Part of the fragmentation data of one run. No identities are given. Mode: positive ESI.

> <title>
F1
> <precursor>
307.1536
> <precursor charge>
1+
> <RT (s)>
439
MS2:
93.0700 [17]
95.0856 [16]
107.0855 [16]
119.0858 [16]
133.1012 [20]
145.1013 [24]
157.1011 [18]
159.0810 [17]
159.1173 [26]
173.0963 [25]
173.1329 [19]
183.1173 [16]
187.1118 [31]
191.1066 [17]
201.0911 [25]
201.1272 [29]
205.1227 [20]
215.1071 [21]
219.1382 [17]
229.0869 [17]
229.1224 [31]
243.1380 [32]
247.1328 [28]
261.1485 [30]
271.1683 [16]
289.1432 [36]
289.1792 [30]
307.1526 [100]

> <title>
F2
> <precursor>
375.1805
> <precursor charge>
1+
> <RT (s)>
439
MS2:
93.0700 [9]
107.0856 [9]
109.0649 [8]
119.0859 [11]
133.1014 [9]
145.1012 [10]
157.1009 [11]
159.1168 [9]
171.1168 [11]
183.1173 [9]
195.1167 [8]
199.1119 [8]
209.1335 [8]
225.1281 [11]
227.1073 [8]
241.1229 [8]
251.1428 [8]
255.1387 [12]
269.1534 [13]
283.1691 [13]
297.1482 [13]
311.1639 [16]
315.1588 [11]
329.1751 [16]
339.1597 [9]
343.1547 [10]
357.1692 [19]
375.1797 [100]

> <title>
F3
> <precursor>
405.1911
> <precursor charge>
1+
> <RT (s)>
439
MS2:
105.0700 [10]
107.0856 [11]
119.0859 [16]
121.1014 [9]
143.0858 [11]
145.1018 [13]
157.1015 [10]
171.1171 [9]
173.0960 [11]
187.1121 [12]
195.1173 [9]
213.1278 [10]
225.1280 [10]
239.1068 [10]
241.1232 [11]
267.1380 [9]
281.1532 [12]
285.1486 [12]
299.1646 [12]
327.1594 [14]
341.1755 [15]
345.1704 [11]
355.1550 [10]
359.1863 [12]
373.1650 [12]
387.1422 [9]
387.1816 [18]
405.1908 [100]

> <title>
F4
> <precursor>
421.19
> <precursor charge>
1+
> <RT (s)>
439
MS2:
95.0857 [9]
105.0703 [12]
107.0857 [10]
109.0650 [10]
119.0858 [12]
121.1015 [12]
145.1014 [9]
147.0807 [9]
157.1013 [10]
159.1170 [10]
171.1170 [10]
173.0966 [10]
183.1167 [10]
215.1069 [10]
265.1218 [9]
283.1325 [14]
297.1480 [16]
301.1422 [9]
315.1586 [11]
325.1434 [11]
329.1375 [10]
329.1746 [11]
343.1541 [16]
357.1689 [14]
375.1810 [12]
389.1605 [15]
403.1711 [16]
421.1841 [100]

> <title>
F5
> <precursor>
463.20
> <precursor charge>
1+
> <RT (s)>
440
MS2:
81.0702 [9]
83.0493 [9]
93.0700 [10]
95.0493 [12]
95.0857 [9]
107.0855 [14]
109.0648 [10]
111.0804 [9]
119.0857 [15]
123.0806 [11]
145.1012 [10]
147.1168 [9]
153.0548 [9]
157.1014 [9]
159.1174 [9]
171.1171 [9]
173.0963 [10]
177.0919 [8]
183.1172 [9]
325.1431 [10]
353.1758 [9]
399.1808 [10]
403.1763 [10]
427.2159 [8]
431.1695 [14]
445.1836 [15]
447.3478 [10]
463.2013 [100]

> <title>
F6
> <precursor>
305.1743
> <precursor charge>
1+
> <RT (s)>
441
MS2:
119.0855 [6]
143.0861 [5]
145.1013 [6]
149.0966 [6]
157.1012 [6]
159.1172 [8]
161.0963 [6]
171.1172 [10]
173.0964 [100]
185.0966 [6]
187.1123 [6]
191.1072 [8]
195.1018 [7]
199.1122 [7]
201.1279 [8]
217.1225 [6]
227.1432 [11]
229.1225 [6]
231.1016 [6]
241.1589 [7]
245.1176 [7]
245.1539 [31]
259.1327 [7]
259.1695 [9]
269.1543 [6]
287.1282 [6]
287.1639 [16]
305.1743 [31]

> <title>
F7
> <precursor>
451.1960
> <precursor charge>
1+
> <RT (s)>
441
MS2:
95.0493 [60]
105.0700 [63]
107.0855 [83]
109.0648 [71]
119.0857 [60]
121.1012 [68]
125.0597 [70]
133.1013 [71]
143.0857 [68]
149.0964 [60]
161.0966 [65]
171.1169 [60]
175.1122 [66]
177.0910 [66]
183.1171 [64]
217.1236 [60]
225.1280 [66]
295.1320 [69]
309.1478 [62]
313.1447 [62]
327.1601 [71]
355.1546 [67]
373.1638 [93]
401.1586 [62]
415.1757 [68]
419.1699 [79]
433.1880 [100]
447.3491 [84]

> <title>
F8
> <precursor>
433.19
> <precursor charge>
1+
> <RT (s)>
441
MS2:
93.0703 [6]
95.0860 [6]
105.0704 [6]
107.0860 [9]
109.0652 [5]
123.0808 [6]
128.1073 [6]
133.1019 [6]
135.0809 [6]
143.0862 [7]
145.1014 [8]
157.1018 [6]
159.0812 [6]
163.1119 [5]
173.0968 [6]
185.0966 [6]
281.1541 [6]
295.1703 [6]
313.1441 [7]
313.1794 [5]
327.1611 [7]
355.1570 [7]
369.1711 [6]
397.2047 [6]
401.1624 [8]
415.1685 [11]
415.2212 [10]
433.1876 [100]

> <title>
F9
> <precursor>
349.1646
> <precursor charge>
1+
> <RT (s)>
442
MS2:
119.0855 [12]
157.1020 [12]
159.0805 [12]
159.1173 [12]
171.1171 [16]
183.1167 [15]
187.1122 [13]
197.1321 [12]
211.1128 [15]
215.1077 [14]
225.1270 [13]
229.1220 [19]
243.1376 [23]
253.1220 [12]
257.1177 [13]
257.1533 [15]
271.1332 [22]
271.1676 [15]
285.1485 [22]
285.1847 [16]
289.1437 [19]
303.1588 [20]
313.1431 [16]
313.1797 [14]
317.1388 [14]
331.1538 [28]
331.1907 [26]
349.1635 [100]

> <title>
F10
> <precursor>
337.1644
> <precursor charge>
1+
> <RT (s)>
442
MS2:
107.0855 [17]
119.0855 [20]
157.1014 [20]
159.1171 [18]
161.0961 [16]
171.1171 [27]
185.1325 [16]
189.0913 [17]
199.1114 [21]
203.1071 [23]
213.1286 [24]
217.1225 [29]
231.1384 [25]
235.1336 [26]
241.1224 [17]
245.1180 [25]
245.1540 [19]
259.1335 [32]
273.1488 [36]
277.1437 [19]
287.1281 [16]
291.1591 [31]
301.1426 [22]
301.1788 [18]
305.1380 [18]
319.1537 [43]
319.1907 [20]
337.1631 [100]

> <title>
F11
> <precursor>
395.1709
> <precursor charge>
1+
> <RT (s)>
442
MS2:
95.0857 [17]
107.0855 [18]
123.0806 [17]
135.0807 [17]
145.1016 [18]
171.1169 [19]
173.0961 [18]
187.1124 [25]
199.1119 [18]
201.0918 [18]
215.1071 [22]
239.1067 [17]
243.1384 [20]
257.1171 [30]
271.1331 [24]
285.1119 [21]
285.1437 [21]
289.1442 [17]
299.1274 [20]
299.1639 [18]
317.1382 [31]
317.1742 [19]
331.1879 [18]
335.1497 [17]
359.1870 [19]
363.1407 [25]
377.1603 [18]
395.1693 [100]

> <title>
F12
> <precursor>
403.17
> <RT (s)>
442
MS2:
81.0699 [5]
105.0702 [6]
107.0856 [7]
109.0650 [5]
119.0855 [6]
121.1012 [6]
123.0803 [5]
157.1015 [5]
173.0964 [5]
177.0917 [5]
183.1172 [5]
185.0958 [5]
209.1326 [5]
225.1284 [5]
237.1272 [5]
255.1381 [6]
283.1330 [7]
297.1481 [6]
325.1431 [9]
329.1754 [5]
339.1960 [6]
343.1526 [6]
357.2072 [5]
367.1915 [5]
371.1488 [8]
385.1630 [9]
385.2039 [8]
403.1734 [100]

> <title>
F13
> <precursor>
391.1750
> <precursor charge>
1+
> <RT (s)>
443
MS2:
95.0858 [8]
107.0859 [7]
109.0651 [8]
119.0855 [8]
133.1013 [7]
145.1016 [8]
149.0236 [100]
157.1014 [11]
167.0341 [9]
171.1171 [9]
173.0962 [7]
185.0965 [8]
211.1120 [7]
215.1070 [8]
225.1275 [9]
253.1219 [10]
267.1382 [9]
271.1327 [7]
285.1487 [9]
313.1427 [12]
327.1587 [12]
331.1541 [8]
345.1697 [14]
355.1920 [9]
359.1492 [11]
373.1611 [13]
373.2086 [11]
391.1740 [99]

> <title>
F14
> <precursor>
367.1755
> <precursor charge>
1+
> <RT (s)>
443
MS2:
119.0853 [33]
133.1013 [36]
157.1013 [32]
159.1174 [33]
173.0967 [31]
173.1321 [26]
175.1113 [30]
187.1124 [32]
201.1278 [33]
203.1065 [28]
215.1076 [37]
229.1224 [48]
233.0807 [27]
243.1380 [44]
257.1164 [31]
261.1492 [34]
271.1328 [47]
275.1275 [46]
289.1431 [43]
303.1583 [42]
307.1543 [28]
317.1389 [37]
321.1700 [40]
331.1528 [40]
331.1909 [27]
335.1489 [36]
349.1645 [56]
367.1740 [100]

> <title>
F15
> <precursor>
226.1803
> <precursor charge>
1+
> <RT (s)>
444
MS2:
81.0701 [2]
83.0856 [2]
84.9598 [2]
95.0856 [1]
107.0855 [1]
108.0888 [1]
110.0967 [4]
138.0912 [4]
150.0995 [1]
162.0073 [3]
165.1278 [1]
180.1748 [14]
198.1856 [2]
208.1398 [2]
208.1698 [47]
226.1805 [100]

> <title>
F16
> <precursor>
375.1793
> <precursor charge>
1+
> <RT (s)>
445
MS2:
93.0700 [8]
107.0856 [7]
109.0651 [6]
119.0857 [7]
131.0856 [5]
133.1012 [5]
145.1016 [5]
157.1010 [8]
159.1172 [7]
161.0963 [5]
183.1174 [7]
209.1330 [7]
225.1278 [6]
237.1281 [6]
241.1224 [5]
255.1380 [5]
269.1528 [8]
283.1692 [9]
297.1479 [10]
311.1638 [9]
315.1586 [6]
329.1372 [5]
329.1752 [12]
339.1628 [7]
343.1542 [8]
357.1319 [6]
357.1699 [12]
375.1792 [100]

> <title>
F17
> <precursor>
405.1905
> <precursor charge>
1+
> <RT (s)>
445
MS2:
105.0699 [10]
107.0857 [8]
109.0649 [8]
119.0859 [9]
133.1014 [8]
145.1013 [10]
147.0809 [8]
157.1014 [9]
161.0964 [10]
169.1017 [8]
171.1169 [8]
183.1190 [8]
185.0966 [8]
195.1174 [8]
213.1281 [9]
225.1279 [8]
239.1428 [9]
253.1223 [8]
281.1527 [11]
295.1691 [8]
327.1592 [12]
341.1756 [9]
345.1693 [10]
359.1859 [11]
369.1709 [9]
373.1652 [15]
387.1806 [22]
405.1902 [100]

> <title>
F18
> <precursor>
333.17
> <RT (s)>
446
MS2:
93.0701 [13]
107.0855 [15]
119.0859 [18]
145.1016 [21]
157.1016 [19]
159.1175 [14]
171.1165 [16]
173.1326 [14]
185.1330 [18]
199.1120 [15]
199.1478 [14]
209.1329 [12]
213.0913 [14]
213.1274 [20]
227.1080 [15]
227.1438 [18]
241.1230 [13]
241.1594 [16]
245.1537 [16]
255.1390 [19]
269.1536 [24]
273.1155 [13]
273.1488 [21]
287.1639 [34]
297.1493 [12]
315.1587 [46]
315.1961 [18]
333.1689 [100]

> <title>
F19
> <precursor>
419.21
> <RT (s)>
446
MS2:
93.0700 [24]
107.0854 [20]
109.0649 [28]
119.0857 [32]
121.1013 [20]
133.1013 [21]
135.0805 [18]
149.0964 [27]
161.0960 [25]
171.1174 [18]
199.1117 [24]
209.1330 [19]
295.1686 [32]
299.1278 [19]
313.1427 [21]
313.1796 [23]
327.1592 [21]
341.1764 [23]
355.1915 [20]
359.1488 [20]
359.1860 [19]
373.2016 [19]
383.1855 [26]
387.1434 [23]
387.1806 [21]
401.1574 [27]
401.2007 [41]
419.2100 [100]

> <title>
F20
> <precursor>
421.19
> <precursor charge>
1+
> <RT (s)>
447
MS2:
93.0699 [11]
95.0856 [9]
105.0700 [8]
107.0859 [9]
119.0858 [10]
121.1014 [9]
135.0803 [10]
145.1015 [9]
149.0965 [8]
157.1011 [12]
159.1170 [9]
173.0963 [10]
255.1380 [9]
269.1534 [10]
279.1377 [8]
283.1324 [10]
283.1678 [8]
297.1479 [10]
311.1638 [8]
325.1442 [10]
339.1959 [8]
357.1695 [10]
361.1660 [9]
375.1805 [10]
389.1606 [13]
403.1687 [17]
403.2135 [11]
421.1841 [100]

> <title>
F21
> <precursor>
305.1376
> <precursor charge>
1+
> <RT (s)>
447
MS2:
107.0856 [13]
121.0649 [15]
133.1009 [13]
143.0856 [12]
145.1013 [12]
157.1019 [19]
159.1172 [13]
161.0959 [11]
171.1170 [17]
185.0964 [17]
185.1329 [14]
199.1118 [18]
201.1277 [11]
203.1068 [13]
213.0913 [14]
213.1275 [13]
217.1225 [11]
227.1068 [12]
227.1428 [15]
231.1007 [12]
241.1585 [13]
245.1170 [18]
245.1536 [17]
259.1334 [15]
259.1690 [25]
287.1281 [15]
287.1638 [31]
305.1362 [100]

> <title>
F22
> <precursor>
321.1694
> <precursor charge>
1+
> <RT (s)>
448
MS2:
105.0701 [16]
119.0857 [17]
133.1013 [17]
145.1013 [19]
157.1015 [24]
159.1172 [21]
161.0962 [15]
171.1168 [17]
173.0959 [17]
173.1329 [18]
175.1119 [19]
187.1120 [26]
191.1074 [16]
197.1331 [17]
201.0909 [17]
201.1273 [19]
215.1075 [25]
215.1436 [21]
229.1225 [23]
229.1580 [17]
243.1380 [37]
257.1536 [29]
261.1132 [17]
261.1488 [28]
275.1641 [39]
285.1480 [24]
303.1588 [63]
321.1694 [100]

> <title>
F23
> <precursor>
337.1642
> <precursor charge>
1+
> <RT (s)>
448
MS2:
119.0856 [20]
131.0855 [19]
133.1013 [19]
145.1017 [19]
157.1011 [21]
159.1167 [19]
171.1168 [20]
173.0964 [18]
185.1325 [19]
199.1121 [16]
203.1067 [19]
213.1278 [20]
217.1224 [26]
231.1378 [28]
241.1239 [19]
245.1168 [26]
245.1543 [22]
259.1321 [31]
273.1484 [30]
277.1434 [27]
287.1274 [17]
291.1588 [25]
301.1434 [18]
301.1793 [23]
305.1376 [18]
319.1537 [41]
319.1904 [21]
337.1631 [100]

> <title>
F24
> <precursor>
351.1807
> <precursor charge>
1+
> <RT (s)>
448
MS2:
95.0493 [34]
95.0857 [35]
109.0650 [32]
119.0859 [38]
145.1012 [33]
157.1015 [44]
171.1175 [42]
185.1326 [34]
203.1073 [37]
213.1280 [33]
227.1075 [38]
227.1433 [35]
231.1381 [40]
241.1224 [35]
245.1174 [32]
245.1544 [41]
255.1383 [46]
259.1338 [39]
273.1488 [48]
287.1642 [65]
291.1233 [44]
291.1593 [36]
301.1430 [35]
305.1747 [48]
315.1586 [40]
319.1159 [36]
333.1701 [70]
351.1801 [100]

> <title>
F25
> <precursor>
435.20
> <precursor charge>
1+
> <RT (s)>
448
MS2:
93.0702 [42]
105.0702 [49]
107.0859 [47]
109.0651 [50]
109.1012 [42]
119.0858 [48]
121.1013 [54]
131.0854 [48]
133.1014 [50]
147.0807 [48]
157.1015 [46]
161.0964 [47]
173.0962 [50]
183.1176 [48]
187.1124 [59]
209.1330 [45]
297.1484 [53]
311.1641 [55]
315.1585 [76]
321.1485 [45]
325.1428 [43]
329.1749 [74]
339.1595 [61]
357.1698 [96]
371.1862 [45]
389.1966 [50]
403.1748 [63]
417.1909 [100]

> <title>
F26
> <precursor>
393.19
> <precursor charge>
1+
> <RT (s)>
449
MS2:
107.0856 [26]
109.0651 [20]
119.0860 [24]
157.1016 [23]
171.1174 [21]
185.1327 [19]
199.1120 [19]
213.1272 [21]
227.1069 [18]
227.1435 [18]
229.1230 [19]
241.1225 [28]
255.1390 [28]
269.1534 [33]
283.1326 [21]
283.1685 [23]
287.1637 [22]
297.1482 [30]
315.1586 [44]
329.1750 [39]
333.1708 [24]
343.1547 [27]
347.1861 [23]
357.1696 [31]
361.1286 [26]
361.1659 [20]
375.1809 [44]
393.1910 [100]

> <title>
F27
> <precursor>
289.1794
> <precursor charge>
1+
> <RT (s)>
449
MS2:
85.0650 [16]
107.0858 [15]
121.1015 [14]
135.0806 [15]
137.0961 [14]
145.1015 [18]
149.0964 [47]
157.1017 [17]
159.1174 [18]
171.1174 [18]
173.0965 [24]
173.1320 [15]
185.1328 [24]
187.1123 [29]
189.1278 [15]
201.0912 [14]
201.1287 [23]
211.1124 [16]
213.1279 [41]
215.1065 [15]
229.1227 [21]
229.1592 [20]
231.1383 [73]
243.1382 [34]
243.1748 [29]
271.1343 [18]
271.1698 [70]
289.1797 [100]

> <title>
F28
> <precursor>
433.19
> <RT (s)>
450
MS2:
81.0704 [7]
93.0703 [6]
95.0495 [5]
119.0861 [7]
121.0655 [5]
133.1020 [6]
145.1019 [6]
147.0816 [6]
149.0977 [6]
157.1021 [6]
159.0819 [6]
171.1180 [7]
173.0973 [6]
183.1178 [6]
195.1185 [6]
253.1600 [5]
267.1394 [7]
281.1552 [5]
295.1343 [8]
309.1515 [6]
341.1768 [6]
355.1572 [8]
369.1717 [5]
387.1832 [6]
397.2057 [6]
401.1609 [11]
415.1790 [10]
433.1879 [100]

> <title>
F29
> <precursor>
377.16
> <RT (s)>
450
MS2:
105.0703 [9]
119.0859 [10]
123.0805 [9]
135.0807 [9]
157.1018 [10]
159.1172 [10]
171.1170 [9]
173.0965 [9]
199.1125 [9]
211.1130 [11]
225.1275 [11]
239.1070 [9]
239.1439 [11]
257.1174 [12]
257.1534 [10]
271.1322 [12]
285.1479 [11]
299.1280 [9]
299.1644 [14]
313.1794 [12]
317.1390 [10]
331.1904 [10]
341.1745 [15]
345.1360 [11]
345.1681 [12]
359.1481 [12]
359.1862 [21]
377.1579 [100]

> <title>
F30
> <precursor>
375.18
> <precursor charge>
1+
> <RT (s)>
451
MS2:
105.0701 [7]
107.0857 [8]
109.0651 [8]
119.0855 [7]
121.0652 [7]
145.1014 [9]
149.0967 [8]
157.1014 [9]
161.0963 [9]
169.1018 [8]
171.1172 [8]
187.1121 [8]
197.0966 [8]
211.1122 [8]
227.1075 [8]
237.1284 [9]
255.1378 [10]
269.1546 [11]
283.1697 [10]
297.1483 [13]
311.1642 [11]
315.1588 [13]
329.1746 [13]
339.1591 [9]
343.1554 [11]
357.1699 [24]
357.2073 [12]
375.1794 [100]

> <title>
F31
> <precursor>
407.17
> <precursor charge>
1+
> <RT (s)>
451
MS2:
109.0650 [11]
119.0858 [12]
121.1008 [10]
159.1167 [9]
161.0964 [11]
171.1169 [12]
173.0965 [11]
177.0909 [9]
229.1220 [11]
241.1221 [10]
255.1382 [12]
269.1160 [10]
269.1530 [13]
283.1316 [10]
287.1262 [10]
311.1634 [13]
315.1579 [11]
329.1437 [13]
329.1691 [14]
335.1832 [16]
343.1574 [11]
343.1922 [13]
347.1481 [10]
371.1852 [10]
375.1414 [18]
389.1501 [15]
389.2019 [14]
407.1663 [100]

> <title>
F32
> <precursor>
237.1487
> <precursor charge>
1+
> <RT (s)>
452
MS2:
93.0700 [6]
95.0493 [2]
95.0856 [3]
97.0649 [4]
107.0857 [3]
109.0650 [3]
113.0599 [9]
121.1013 [3]
123.0806 [37]
124.0885 [7]
125.0963 [19]
133.1013 [4]
135.0806 [2]
135.1171 [7]
145.1014 [9]
149.0966 [2]
149.1328 [6]
159.1172 [7]
163.1121 [5]
177.0912 [3]
177.1277 [16]
187.1122 [4]
191.1431 [4]
193.1228 [5]
201.1276 [2]
205.1227 [9]
219.1385 [10]
237.1489 [100]

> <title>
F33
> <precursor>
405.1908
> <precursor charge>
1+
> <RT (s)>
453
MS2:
105.0701 [10]
107.0856 [10]
109.0649 [10]
119.0858 [12]
135.0805 [10]
145.1015 [10]
171.1173 [9]
173.0965 [12]
189.0915 [9]
195.1175 [8]
213.1274 [9]
239.1435 [10]
281.1541 [10]
285.1484 [8]
299.1638 [9]
309.1480 [12]
313.1432 [11]
313.1792 [9]
327.1597 [17]
341.1748 [13]
341.2126 [9]
359.1864 [21]
369.1698 [8]
373.1265 [10]
373.1672 [13]
387.1800 [18]
387.2196 [12]
405.1903 [100]

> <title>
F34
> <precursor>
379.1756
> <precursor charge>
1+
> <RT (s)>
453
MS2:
95.0855 [14]
107.0855 [14]
119.0852 [14]
135.0802 [16]
157.1013 [15]
159.1169 [14]
161.0969 [13]
171.1174 [15]
185.0960 [14]
189.0907 [13]
199.1120 [18]
213.1276 [14]
241.1234 [19]
255.1380 [18]
259.1320 [13]
269.1196 [18]
273.1484 [16]
283.1331 [20]
287.1278 [14]
301.1434 [24]
315.1591 [17]
319.1538 [15]
329.1380 [17]
333.1696 [16]
343.1544 [15]
361.1628 [23]
361.2043 [13]
379.1743 [100]

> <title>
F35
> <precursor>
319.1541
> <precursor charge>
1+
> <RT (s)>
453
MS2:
81.0702 [15]
95.0493 [24]
107.0857 [12]
109.0651 [18]
119.0857 [15]
143.0858 [13]
145.1015 [14]
155.0708 [15]
157.1017 [20]
159.1168 [14]
171.1171 [20]
175.1125 [12]
185.1328 [13]
199.1123 [15]
213.1279 [23]
227.1433 [14]
231.1380 [13]
241.1223 [13]
245.1544 [12]
255.1378 [15]
259.1332 [19]
273.1491 [28]
283.1389 [12]
283.1701 [12]
287.1288 [12]
301.1437 [21]
301.1797 [28]
319.1532 [100]

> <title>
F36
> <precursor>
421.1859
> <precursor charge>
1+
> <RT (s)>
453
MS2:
105.0704 [9]
107.0857 [10]
109.0652 [9]
123.0807 [8]
157.1016 [9]
159.1172 [8]
161.0964 [10]
171.1173 [9]
173.0961 [9]
199.1118 [10]
211.1125 [10]
229.1229 [10]
237.1273 [11]
255.1375 [9]
283.1328 [9]
297.1479 [14]
311.1640 [9]
315.1584 [12]
325.1436 [8]
329.1397 [9]
329.1751 [8]
343.1548 [14]
343.1917 [11]
357.1703 [11]
385.2015 [8]
389.1626 [13]
403.1733 [18]
421.1841 [100]

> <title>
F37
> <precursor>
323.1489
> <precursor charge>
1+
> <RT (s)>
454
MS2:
107.0857 [9]
109.0650 [12]
119.0857 [10]
121.1013 [10]
125.0597 [13]
137.0599 [10]
145.1012 [10]
147.0809 [10]
157.1011 [11]
159.1173 [13]
175.1121 [10]
179.1437 [10]
185.0961 [9]
189.0912 [13]
199.1122 [14]
203.1069 [21]
217.1225 [16]
231.1024 [16]
245.1170 [21]
245.1534 [15]
259.1332 [14]
263.1270 [15]
273.1123 [12]
287.1642 [14]
291.1221 [23]
305.1380 [14]
305.1748 [25]
323.1472 [100]

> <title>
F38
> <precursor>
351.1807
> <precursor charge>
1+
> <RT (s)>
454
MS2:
93.0700 [28]
95.0857 [29]
107.0858 [38]
109.0651 [29]
133.1013 [28]
145.1017 [32]
157.1015 [37]
161.0963 [32]
171.1172 [40]
185.1328 [31]
187.1119 [28]
213.1279 [35]
217.1228 [28]
227.1437 [34]
231.1021 [28]
231.1383 [31]
245.1177 [34]
245.1537 [45]
255.1384 [39]
259.1694 [28]
273.1488 [42]
287.1641 [47]
301.1432 [28]
305.1749 [33]
315.1588 [39]
319.1537 [33]
333.1699 [59]
351.1802 [100]

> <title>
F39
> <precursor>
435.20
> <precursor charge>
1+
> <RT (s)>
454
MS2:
93.0702 [58]
105.0700 [61]
107.0857 [49]
109.0652 [57]
119.0857 [68]
121.1013 [64]
123.0803 [47]
133.1012 [61]
145.1015 [64]
147.1174 [58]
149.0965 [52]
159.1173 [54]
161.0965 [68]
173.0966 [50]
201.0909 [53]
203.1069 [50]
241.1218 [48]
255.1375 [50]
269.1169 [49]
269.1537 [50]
297.1475 [58]
339.1591 [54]
343.1550 [52]
357.1707 [69]
371.1859 [58]
385.1644 [58]
403.1773 [65]
417.1895 [100]

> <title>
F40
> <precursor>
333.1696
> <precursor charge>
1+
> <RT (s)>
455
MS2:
105.0701 [12]
107.0856 [12]
119.0863 [12]
157.1013 [17]
159.1168 [12]
169.1007 [13]
171.1170 [15]
183.1170 [12]
185.0959 [13]
185.1324 [12]
199.1116 [13]
199.1485 [12]
213.1279 [17]
227.1072 [13]
227.1433 [18]
241.1225 [15]
241.1591 [13]
255.1384 [19]
259.1329 [13]
269.1542 [22]
273.1132 [12]
273.1490 [24]
287.1643 [34]
297.1482 [16]
315.1223 [13]
315.1589 [29]
315.1960 [17]
333.1692 [100]

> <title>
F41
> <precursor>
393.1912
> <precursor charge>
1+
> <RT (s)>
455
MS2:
107.0856 [13]
109.0649 [14]
133.1015 [14]
145.1013 [14]
159.1173 [14]
171.1174 [14]
173.0964 [13]
211.1121 [12]
213.1277 [14]
227.1073 [14]
241.1231 [15]
255.1389 [16]
269.1528 [17]
283.1327 [16]
287.1643 [14]
297.1485 [23]
301.1424 [14]
315.1589 [25]
325.1423 [12]
329.1750 [22]
333.1698 [14]
343.1547 [15]
347.1855 [14]
357.1703 [20]
361.1261 [15]
361.1657 [23]
375.1795 [22]
393.1902 [100]

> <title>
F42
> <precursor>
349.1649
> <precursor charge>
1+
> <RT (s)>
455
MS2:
95.0858 [13]
107.0857 [12]
119.0855 [15]
123.0808 [12]
135.0805 [14]
157.1015 [17]
159.1171 [12]
171.1171 [17]
173.0967 [15]
187.1123 [13]
201.1268 [13]
211.1127 [14]
215.1073 [12]
229.1230 [20]
243.1383 [20]
257.1530 [13]
271.1330 [21]
271.1652 [14]
285.1487 [19]
285.1850 [16]
289.1441 [13]
303.1590 [27]
313.1425 [14]
313.1801 [15]
317.1392 [12]
331.1541 [28]
331.1910 [24]
349.1635 [100]

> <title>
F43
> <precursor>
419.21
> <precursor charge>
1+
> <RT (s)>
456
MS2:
107.0855 [21]
109.0650 [18]
119.0858 [24]
121.0651 [15]
135.0806 [19]
145.1013 [17]
149.0965 [16]
159.1170 [16]
171.1172 [16]
183.1175 [16]
211.1121 [17]
223.1122 [16]
269.1538 [16]
295.1321 [17]
295.1698 [24]
299.1641 [21]
313.1799 [16]
323.1647 [23]
341.1757 [24]
355.1903 [23]
359.1475 [18]
359.1880 [17]
373.2041 [24]
383.1864 [21]
387.1426 [24]
401.1561 [21]
401.1991 [39]
419.2101 [100]

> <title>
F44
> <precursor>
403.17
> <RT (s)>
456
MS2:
95.0858 [5]
107.0858 [6]
109.0650 [6]
109.1013 [5]
119.0859 [6]
121.1013 [5]
123.0805 [5]
157.1014 [5]
159.1171 [5]
161.0965 [5]
171.1173 [6]
197.1332 [5]
251.1434 [5]
265.1233 [5]
283.1340 [6]
283.1710 [6]
297.1850 [5]
325.1430 [5]
325.1801 [6]
339.1595 [5]
339.1970 [6]
343.1550 [6]
357.1700 [6]
359.1827 [6]
371.1501 [5]
385.1637 [7]
385.2068 [11]
403.1735 [100]

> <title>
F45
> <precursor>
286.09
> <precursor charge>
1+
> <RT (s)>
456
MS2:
182.0498 [12]
194.0499 [54]
237.1127 [2]
250.1123 [100]
268.1345 [2]
269.1375 [2]
286.0911 [10]

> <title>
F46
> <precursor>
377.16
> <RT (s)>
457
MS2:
119.0857 [12]
171.1171 [11]
173.0968 [9]
183.1174 [9]
199.1119 [9]
225.1289 [9]
239.1080 [10]
239.1436 [9]
253.1219 [9]
253.1593 [10]
257.1534 [10]
267.1384 [11]
271.1337 [10]
281.1540 [12]
285.1490 [13]
285.1852 [10]
295.1696 [10]
299.1277 [11]
299.1640 [12]
313.1798 [12]
317.1385 [11]
317.1760 [10]
331.1916 [11]
341.1755 [13]
345.1700 [10]
359.1478 [9]
359.1861 [23]
377.1575 [100]

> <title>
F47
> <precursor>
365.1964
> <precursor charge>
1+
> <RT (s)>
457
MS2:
95.0857 [18]
125.0600 [32]
135.1169 [25]
157.1013 [21]
159.1172 [20]
171.1169 [24]
173.1325 [23]
199.1118 [22]
203.1077 [18]
217.1221 [19]
219.1380 [45]
227.1070 [25]
231.1747 [58]
245.1543 [18]
259.1693 [64]
277.1797 [100]
283.1694 [29]
287.1279 [20]
287.1644 [27]
301.1432 [19]
301.1798 [42]
305.1752 [23]
319.1908 [19]
329.1753 [27]
333.1330 [21]
347.1485 [18]
347.1862 [61]
365.1963 [51]

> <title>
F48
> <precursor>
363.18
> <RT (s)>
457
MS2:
95.0858 [18]
107.0857 [15]
109.1011 [14]
119.0857 [16]
133.1014 [16]
135.0811 [14]
145.1012 [17]
157.1015 [21]
159.1173 [17]
171.1175 [19]
197.1327 [17]
215.1073 [15]
225.1277 [15]
239.1437 [19]
243.1378 [21]
257.1529 [24]
267.1380 [17]
271.1360 [16]
271.1685 [19]
285.1485 [28]
299.1640 [29]
303.1588 [23]
317.1752 [30]
327.1585 [35]
331.1543 [19]
345.1698 [43]
345.2079 [14]
363.1794 [100]

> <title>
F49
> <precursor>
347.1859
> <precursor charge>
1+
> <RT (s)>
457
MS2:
93.0705 [15]
107.0858 [16]
119.0855 [16]
121.1013 [14]
133.1013 [15]
145.1012 [16]
157.1013 [15]
159.1172 [14]
171.1168 [19]
199.1109 [15]
213.1282 [17]
227.1077 [19]
227.1434 [14]
241.1224 [18]
241.1590 [15]
255.1387 [20]
255.1733 [16]
269.1218 [17]
269.1532 [23]
283.1689 [32]
287.1641 [26]
301.1429 [15]
301.1796 [30]
311.1639 [22]
315.1180 [30]
329.1382 [20]
329.1749 [43]
347.1855 [100]

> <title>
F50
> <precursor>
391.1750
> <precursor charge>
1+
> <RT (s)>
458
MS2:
95.0493 [7]
105.0701 [7]
109.0650 [7]
149.0237 [100]
167.0352 [8]
171.1171 [7]
173.0966 [7]
197.1333 [8]
211.1124 [7]
225.1281 [8]
253.1222 [10]
257.1173 [7]
267.1383 [10]
271.1328 [7]
285.1492 [9]
295.1323 [6]
299.1273 [7]
299.1642 [7]
313.1427 [8]
313.1794 [8]
327.1588 [8]
331.1542 [8]
341.1399 [6]
345.1696 [10]
359.1491 [15]
373.1658 [12]
373.2001 [13]
391.1739 [87]

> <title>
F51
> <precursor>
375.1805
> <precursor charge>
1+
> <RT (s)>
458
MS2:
95.0856 [7]
105.0700 [7]
107.0857 [10]
119.0858 [10]
145.1013 [10]
149.0967 [8]
183.1173 [8]
199.1118 [9]
209.1334 [8]
211.1118 [7]
211.1485 [7]
213.1277 [8]
223.1124 [7]
251.1438 [10]
255.1378 [11]
269.1170 [7]
269.1537 [17]
283.1695 [11]
297.1481 [15]
311.1638 [14]
315.1595 [9]
325.1436 [7]
329.1745 [13]
339.1599 [8]
343.1556 [8]
357.1697 [17]
357.2075 [9]
375.1793 [100]

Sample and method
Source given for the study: environmental samples
Acquired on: Q Exactive
Material: seawater dissolved organic matter
Latitude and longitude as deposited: 34.85 N, 121.48 W
Extract: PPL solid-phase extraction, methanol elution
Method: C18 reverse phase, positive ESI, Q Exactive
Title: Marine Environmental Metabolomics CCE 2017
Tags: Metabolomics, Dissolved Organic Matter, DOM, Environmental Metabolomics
